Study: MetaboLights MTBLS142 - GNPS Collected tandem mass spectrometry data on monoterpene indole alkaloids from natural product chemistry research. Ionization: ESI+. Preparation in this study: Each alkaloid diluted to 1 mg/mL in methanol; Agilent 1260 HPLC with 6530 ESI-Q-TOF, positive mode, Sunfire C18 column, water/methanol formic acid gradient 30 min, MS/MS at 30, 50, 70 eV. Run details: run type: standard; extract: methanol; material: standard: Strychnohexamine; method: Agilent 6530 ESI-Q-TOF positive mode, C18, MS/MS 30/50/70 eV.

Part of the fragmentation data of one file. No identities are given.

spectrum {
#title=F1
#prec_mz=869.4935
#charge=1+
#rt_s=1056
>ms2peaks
869.4958 -- 100
867.4778 -- 4
}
